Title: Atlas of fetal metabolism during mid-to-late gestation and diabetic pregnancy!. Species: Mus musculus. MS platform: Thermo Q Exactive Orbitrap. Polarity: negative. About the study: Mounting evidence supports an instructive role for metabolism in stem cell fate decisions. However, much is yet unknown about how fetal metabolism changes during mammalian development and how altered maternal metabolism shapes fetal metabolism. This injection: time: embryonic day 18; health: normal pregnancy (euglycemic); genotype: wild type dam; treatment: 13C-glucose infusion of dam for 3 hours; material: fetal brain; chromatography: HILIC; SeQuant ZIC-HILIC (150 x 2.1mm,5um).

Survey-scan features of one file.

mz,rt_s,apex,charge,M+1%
140.944,1124,3.9e4,-,-
138.921,1124,3.3e4,-,-
384.814,1124,3.1e4,-,-
398.790,1127,1.5e5,-,-
404.824,1127,9.4e4,-,-
504.779,1127,5.5e4,-,-
306.866,1127,4.5e4,-,-
602.672,1127,3.4e4,-,-
269.879,1127,3.3e4,-,-
520.727,1127,3.3e4,-,-
127.013,1127,2.1e4,-,-
118.049,1127,2.1e4,-,-
172.096,1127,1.6e4,-,-
382.842,1130,1.3e5,-,-
442.780,1130,1.0e5,-,-
580.691,1130,7.2e4,-,-
116.941,1130,6.5e4,-,-
160.969,1130,6.4e4,-,-
194.906,1130,5.3e4,-,-
400.788,1130,4.9e4,-,-
618.646,1130,3.8e4,-,-
680.646,1130,3.5e4,-,-
444.777,1130,3.3e4,-,-
220.922,1130,2.8e4,-,-
644.689,1130,2.4e4,-,-
116.972,1134,2.0e5,-,-
116.992,1134,1.9e5,-,-
238.896,1134,1.8e5,-,-
480.735,1134,1.5e5,-,-
116.925,1134,1.3e5,-,-
116.943,1134,1.3e5,-,-
360.860,1134,1.2e5,-,-
558.709,1134,1.1e5,-,-
161.956,1134,1.1e5,-,-
172.915,1134,1.0e5,-,-
498.707,1134,9.2e4,-,-
72.975,1134,6.3e4,-,-
161.002,1134,6.2e4,-,-
72.985,1134,6.0e4,-,-
159.964,1134,5.5e4,-,-
482.733,1134,5.5e4,-,-
160.927,1134,5.4e4,-,-
158.948,1134,5.2e4,-,-
202.916,1134,5.1e4,-,-
542.734,1134,4.8e4,-,-
198.978,1134,4.4e4,-,-
198.935,1134,4.3e4,-,-
134.924,1134,4.1e4,-,-
198.875,1134,4.1e4,-,-
642.690,1134,4.0e4,-,-
236.900,1134,4.0e4,-,-
154.935,1134,3.9e4,-,-
582.689,1134,3.9e4,-,-
360.834,1134,3.9e4,-,-
236.956,1134,3.7e4,-,-
154.965,1134,3.6e4,-,-
138.959,1134,3.4e4,-,-
604.735,1134,2.7e4,-,-
163.935,1134,2.7e4,-,-
261.882,1134,2.4e4,-,-
497.739,1134,2.3e4,-,-
406.821,1134,2.0e4,-,-
180.950,1134,2.0e4,-,-
780.601,1134,1.9e4,-,-
224.882,1134,1.9e4,-,-
139.992,1134,1.9e4,-,-
112.039,1134,1.8e4,-,-
474.727,1137,2.0e5,-,-
496.709,1137,1.9e5,-,-
414.764,1137,1.9e5,-,-
376.769,1137,1.8e5,-,-
242.894,1137,1.7e5,-,-
97.982,1137,1.6e5,-,-
256.868,1137,1.5e5,-,-
520.753,1137,1.3e5,-,-
240.856,1137,1.2e5,-,-
430.737,1137,1.1e5,-,-
285.853,1137,9.8e4,-,-
596.665,1137,9.8e4,-,-
538.725,1137,9.2e4,-,-
98.947,1137,8.9e4,-,-
301.826,1137,8.8e4,-,-
476.725,1137,8.6e4,-,-
232.904,1137,8.5e4,-,-
460.751,1137,7.9e4,-,-
203.907,1137,7.4e4,-,-
416.762,1137,7.1e4,-,-
340.811,1137,6.8e4,-,-
498.771,1137,6.4e4,-,-
620.709,1137,6.4e4,-,-
432.735,1137,6.3e4,-,-
100.963,1137,5.8e4,-,-
522.751,1137,5.6e4,-,-
97.963,1137,5.5e4,-,-
202.900,1137,5.4e4,-,-
179.909,1137,5.3e4,-,-
284.884,1137,5.2e4,-,-
119.000,1137,5.2e4,-,-
598.663,1137,4.9e4,-,-
696.620,1137,4.7e4,-,-
